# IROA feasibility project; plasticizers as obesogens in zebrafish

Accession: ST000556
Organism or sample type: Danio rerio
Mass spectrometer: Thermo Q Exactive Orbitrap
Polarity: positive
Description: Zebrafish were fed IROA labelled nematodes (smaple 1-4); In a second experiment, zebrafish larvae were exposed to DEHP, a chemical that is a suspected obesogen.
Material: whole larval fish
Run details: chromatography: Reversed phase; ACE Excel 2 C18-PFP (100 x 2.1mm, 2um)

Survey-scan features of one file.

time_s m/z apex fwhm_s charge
453 122.547 9.2e5 1 -
454 294.083 4.2e5 2 1
455 149.117 8.8e5 10 -
456 171.099 1.4e6 10 1
459 191.089 3.0e7 2 1
459 207.109 3.4e6 2 -
459 230.097 3.1e6 2 1
459 132.077 6.0e5 2 -
459 134.093 4.2e5 2 -
459 208.116 1.1e8 2 1
459 190.082 9.5e5 2 -
459 162.110 6.7e5 2 -
459 147.066 4.8e5 2 1
459 216.134 2.4e8 2 1
459 199.108 5.8e7 2 1
459 215.130 2.2e7 2 -
459 205.097 1.1e7 2 1
459 198.104 5.3e6 2 -
459 83.060 5.1e6 3 1
459 188.070 3.0e6 2 1
459 118.086 2.2e6 3 1
459 217.130 1.7e6 2 -
459 167.012 1.6e6 240 -
459 423.243 1.4e6 2 1
459 431.259 1.4e6 2 -
459 139.095 1.3e6 2 -
459 169.125 1.3e6 2 -
459 155.090 1.0e6 2 -
459 141.111 8.6e5 2 -
459 126.092 6.5e5 2 -
459 254.089 6.1e5 2 -
459 125.083 5.8e5 2 1
459 157.062 4.6e5 2 -
459 154.114 4.3e5 2 -
460 238.115 6.4e6 2 -
460 70.013 1.2e6 16 -
460 214.127 8.5e5 2 -
460 237.113 5.6e5 2 -
460 228.133 1.9e6 2 -
460 220.115 8.4e5 2 -
460 170.109 4.8e5 2 -
460 130.966 3.7e5 189 -
460 111.039 2.7e6 4 -
461 99.531 8.3e6 5 1
461 100.033 5.3e5 5 -
467 115.075 6.4e5 3 1
469 258.143 3.8e5 2 1
472 138.091 1.1e6 3 1
472 130.159 1.3e6 3 1
473 132.475 5.8e5 96 -
473 209.078 4.0e5 2 1
474 198.106 2.9e7 2 1
474 83.060 1.5e6 2 1
474 140.068 1.0e6 45 1
474 180.070 9.6e5 2 2
474 168.562 8.7e5 2 2
477 91.027 1.1e6 319 -
477 228.133 3.9e5 2 -
477 70.013 1.1e6 19 -
478 216.138 5.5e5 2 1
482 155.118 9.6e5 2 1
485 70.013 1.1e6 7 -
487 220.116 1.5e7 2 1
487 146.093 1.3e6 2 1
488 228.133 3.4e7 2 -
488 227.130 3.0e6 2 -
488 83.061 2.6e6 2 1
488 153.111 2.6e6 2 1
488 111.039 2.5e6 3 -
488 217.097 1.5e6 2 1
488 181.125 5.3e5 2 -
488 219.110 4.8e5 2 -
488 179.109 3.9e5 2 -
499 90.526 1.7e7 250 -
499 70.013 1.1e6 10 -
501 81.521 3.0e6 70 -
501 271.115 5.4e5 2 1
501 70.013 1.1e6 6 -
503 92.522 4.6e5 157 -
504 295.114 3.7e5 3 1
506 271.115 5.7e5 2 1
508 133.064 4.6e5 2 -
508 145.122 3.9e5 2 1
508 109.101 4.3e6 2 1
508 127.111 1.5e6 2 1
510 150.023 3.6e5 2 -
511 134.045 4.2e7 2 1
511 178.034 5.9e6 2 1
511 256.079 5.0e6 2 1
511 138.013 4.3e6 2 -
511 149.521 3.9e6 2 1
511 116.034 2.5e6 2 1
511 132.029 2.0e6 2 1
511 88.039 1.7e6 2 1
511 160.024 1.5e6 2 1
511 129.007 1.1e6 2 -
511 197.007 1.0e6 2 1
511 74.023 5.3e5 2 -
511 213.018 5.3e5 3 1
511 127.526 4.5e5 2 -
511 171.992 4.5e5 227 -
511 116.018 4.2e5 3 -
511 200.016 4.0e5 2 1
511 175.013 3.8e5 2 2
511 83.061 2.0e6 3 1
511 79.018 8.0e5 17 -
512 283.115 4.2e5 2 1
512 140.068 6.7e5 89 -
514 157.085 5.3e5 3 1
518 70.013 1.1e6 29 -
520 271.115 4.9e5 2 1
520 149.045 5.7e5 5 -
520 167.055 3.8e5 4 -
521 81.521 3.1e6 10 -
521 329.156 3.8e5 2 1
523 167.083 8.6e6 2 1
523 189.065 1.3e6 2 -
523 111.020 1.1e6 89 1
523 139.052 5.6e5 2 1
524 212.117 3.9e5 3 1
527 79.018 7.8e5 9 -
527 83.061 1.1e6 8 -
527 163.132 9.4e6 3 1
527 185.115 8.1e6 3 1
527 107.070 1.2e6 3 1
527 180.159 1.0e6 3 1
527 89.060 3.8e5 3 1
530 81.521 3.1e6 8 -
534 81.521 3.0e6 5 -
536 239.088 8.5e5 2 1
536 271.115 4.9e5 3 1
536 217.107 4.5e5 2 1
537 81.521 3.1e6 2 -
539 81.521 3.2e6 2 -
541 70.013 1.1e6 16 -
542 81.521 3.5e6 2 -
542 110.020 1.5e6 283 -
548 81.521 3.4e6 4 -
552 70.013 1.0e6 4 -
554 81.521 3.2e6 4 -
554 171.101 9.7e5 2 1
554 155.059 7.2e5 2 2
554 189.112 5.9e5 2 1
557 81.521 3.1e6 4 -
560 81.521 3.3e6 1 -
560 70.013 9.8e5 18 -
561 183.077 6.4e5 2 1
562 171.149 1.4e6 2 1
562 191.127 3.7e6 3 1
562 213.109 3.5e6 3 1
562 101.060 1.6e6 3 -
562 208.154 7.5e5 3 1
562 131.106 6.3e5 7 1
563 81.521 3.2e6 4 -
565 81.521 3.1e6 1 -
566 81.521 3.1e6 1 -
568 81.521 3.3e6 2 -
569 81.521 3.2e6 1 -
569 94.045 6.9e5 284 -
575 81.521 3.2e6 1 -
576 218.211 9.3e5 2 1
578 81.521 3.3e6 4 -
580 102.535 1.5e6 197 -
582 81.521 3.5e6 3 -
584 70.013 9.3e5 25 -
587 233.078 7.8e5 2 1
588 81.521 3.2e6 7 -
601 83.061 5.0e6 3 -
601 153.026 3.2e6 3 2
601 223.049 7.4e5 2 2
601 119.049 7.3e5 2 1
601 147.044 5.9e5 2 -
601 182.081 1.0e8 2 1
601 165.054 1.0e7 2 1
601 136.075 7.4e6 2 1
601 304.115 6.4e6 2 1
601 226.070 6.3e6 2 1
601 180.065 3.9e6 2 1
601 162.031 3.9e6 2 2
601 123.044 1.4e6 2 1
601 245.045 9.6e5 2 2
601 79.018 6.8e5 17 -
601 140.036 5.6e5 3 -
601 173.539 3.8e6 3 2
601 151.544 9.5e5 3 -
601 111.039 3.2e6 4 -
601 79.018 6.8e5 23 -
604 102.034 1.7e7 197 -
604 81.521 3.2e6 10 -
604 82.537 4.5e5 83 -
606 70.013 8.4e5 51 -
606 104.030 4.2e5 84 -
608 81.521 2.9e6 3 -
613 81.521 3.0e6 4 -
616 81.521 3.0e6 21 -
626 79.018 4.1e5 12 -
635 226.180 1.1e6 2 1
635 140.068 6.5e5 83 -
635 244.190 2.3e6 2 1
635 266.172 5.1e5 2 1
636 427.265 4.4e5 2 1
637 81.521 2.9e6 4 -
638 227.164 5.7e5 2 1
642 167.070 1.9e6 2 1
643 81.521 2.9e6 14 1
651 122.547 9.3e5 83 -
653 176.092 7.4e6 2 1
653 135.560 1.8e6 2 1
653 126.555 1.8e6 3 1
653 147.068 8.0e5 3 -
653 79.018 4.0e5 21 -
653 130.086 2.8e7 3 1
653 132.102 1.5e7 2 1
653 83.061 2.5e6 3 1
653 158.081 1.4e6 2 1
653 112.076 1.2e6 2 1
653 254.135 1.0e6 2 1
653 86.096 8.9e5 2 1
654 74.060 5.3e5 218 -
655 81.521 2.5e6 1 -
658 246.242 2.7e6 2 1
658 331.248 1.2e6 2 1
658 295.227 7.1e5 2 1
659 81.521 2.4e6 5 -
660 70.013 6.1e5 12 -
662 81.521 2.4e6 10 -
665 331.248 1.5e6 2 1
665 327.141 3.9e5 3 1
666 427.265 3.7e5 4 1
669 163.111 1.9e6 2 1
670 223.063 5.4e5 3 -
671 196.096 9.3e5 2 1
671 134.045 7.0e5 2 1
672 81.521 2.2e6 13 -
678 134.045 6.2e5 3 1
682 250.178 1.1e6 11 1
682 158.153 6.9e5 3 1
684 79.018 3.7e5 12 -
684 228.195 1.3e6 14 1
685 149.023 4.1e5 2 1
685 132.039 3.7e5 3 -
685 288.119 3.7e6 2 1
685 145.029 2.4e6 3 -
685 120.081 2.1e7 2 1
685 165.542 2.7e6 3 1
685 143.547 1.0e6 3 -
685 207.054 6.7e5 2 2
685 575.235 6.7e5 2 1
685 229.049 5.1e5 2 2
685 310.102 4.6e5 2 1
686 166.086 1.3e8 2 1
686 210.075 5.8e6 2 1
686 164.071 4.7e6 2 1
686 154.033 1.9e6 3 2
686 149.059 8.1e5 2 1
686 103.054 6.5e5 2 1
686 131.049 5.4e5 2 1
686 83.061 6.5e6 5 1
686 81.521 1.5e6 3 -
686 146.059 4.1e5 4 1
687 79.018 4.6e5 3 -
687 327.130 5.2e6 2 1
687 231.076 9.7e5 2 1
687 173.539 4.3e5 2 2
687 249.087 3.2e7 2 1
687 205.097 2.9e7 2 1
687 188.070 1.0e7 2 1
687 111.039 3.3e6 6 -
687 305.148 2.4e6 2 1
687 159.091 1.6e6 2 1
687 185.047 6.7e5 2 2
687 130.064 6.7e5 3 1
687 151.544 4.4e5 3 2
688 163.052 5.8e5 3 2
688 164.533 1.1e6 3 2
688 79.018 4.1e5 1 -
689 81.521 1.7e6 2 -
690 279.092 1.4e6 3 1
692 81.521 1.9e6 44 -
698 306.264 6.7e5 3 1
700 331.248 1.3e6 3 1
700 140.068 6.5e5 194 -
714 214.090 6.0e5 3 1
727 277.178 7.2e5 3 1
730 311.185 1.4e6 3 1
734 274.273 1.2e7 3 1
734 296.255 1.4e6 3 1
735 81.521 1.2e6 13 -
738 230.247 1.3e6 3 1
742 129.127 4.4e5 3 1
745 177.054 6.0e5 3 1
745 223.097 4.8e5 3 1
746 354.285 9.5e5 3 1
753 393.285 5.4e6 3 1
753 376.260 3.5e6 3 1
753 398.240 3.1e6 3 1
753 421.317 6.7e5 3 1
753 407.302 3.8e5 3 1
755 199.169 6.2e5 3 1
755 111.117 4.2e5 3 1
756 209.153 4.7e5 3 1
757 81.521 8.9e5 3 -
757 179.107 7.7e5 3 1
758 219.113 5.4e5 2 1
758 341.146 4.7e5 2 1
759 263.102 4.2e5 2 1
759 81.521 8.2e5 4 -
762 180.102 1.4e6 3 1
765 81.521 7.5e5 4 -
766 295.189 4.6e6 2 1
768 337.074 6.2e5 3 1
768 81.521 6.8e5 3 -
770 81.521 6.8e5 1 -
774 81.520 6.1e5 2 -
778 299.257 9.8e5 3 1
778 281.247 4.4e5 3 1
779 255.193 4.5e5 3 1
781 81.521 5.6e5 1 -
782 250.118 5.8e5 3 1
783 259.189 3.7e5 3 1
787 209.153 4.8e5 3 1
788 239.127 1.1e6 3 1
791 81.521 4.9e5 5 -
792 183.080 2.1e6 3 1
795 81.520 4.3e5 2 -
803 81.520 4.1e5 1 -
804 195.101 1.3e7 3 1
804 167.070 1.0e6 3 1
804 81.521 4.2e5 1 -
811 352.305 5.6e5 3 1
813 279.159 5.5e5 3 1
813 149.023 5.0e5 3 1
814 308.279 6.0e5 3 1
814 291.253 5.2e5 3 1
814 313.233 5.1e5 3 1
817 399.249 3.5e6 3 1
817 421.231 1.5e6 3 1
819 302.304 2.5e6 3 1
820 269.209 5.0e5 3 1
828 279.101 6.9e5 2 1
828 347.125 4.0e5 3 1
830 204.138 6.0e5 3 1
832 214.253 4.6e5 4 1
834 411.094 1.5e6 3 -
834 371.101 8.3e5 3 1
834 389.110 5.4e5 3 1
834 412.092 4.9e5 3 -
835 209.153 4.9e5 3 1
848 249.184 4.8e5 3 1
852 294.205 5.8e6 3 1
852 221.117 3.5e6 3 1
852 299.161 1.2e6 3 1
852 277.178 1.2e6 3 1
852 203.107 6.2e5 3 1
852 322.236 4.3e5 3 1
852 308.220 4.7e5 3 1
853 235.168 2.0e6 3 1
858 219.174 7.7e5 3 1
872 277.179 6.9e5 3 1
876 365.135 4.3e5 7 1
876 163.075 6.8e5 7 1
883 279.159 4.4e6 3 1
883 149.023 2.5e6 3 1
883 205.086 1.4e6 3 1
883 301.141 1.2e6 3 1
883 313.142 7.2e5 3 1
887 438.379 4.0e5 7 1
889 445.120 8.8e5 3 1
889 463.130 7.3e5 3 1
889 485.110 6.7e5 3 1
889 480.157 4.1e5 3 1
889 223.063 3.9e5 3 -
892 394.353 5.5e5 7 1
898 350.325 4.9e5 7 1
928 330.335 6.5e5 6 -
940 371.100 8.6e5 3 1
941 554.175 9.9e5 3 1
945 242.263 4.2e5 2 -
945 84.064 4.0e5 130 1
946 434.230 1.4e7 117 -
946 242.283 1.1e8 8 1
947 84.064 4.0e5 2 -
958 435.232 4.2e6 117 -
960 436.229 7.5e5 117 -
962 315.252 8.3e5 4 1
965 331.282 5.4e5 3 -
997 391.284 5.0e6 7 1
998 149.023 1.1e6 6 1
998 413.264 1.4e6 7 1
1002 628.195 6.9e5 3 1
1012 102.034 3.7e5 23 -
1014 144.982 4.9e5 30 -
1014 101.071 5.3e6 70 -
1014 247.166 1.1e6 89 -
1014 143.081 4.0e5 141 -
1018 338.342 2.4e6 5 1
1021 113.071 1.9e7 2 1
1021 83.060 9.6e6 5 1
1021 140.081 7.2e6 4 -
1021 117.065 3.9e5 2 -
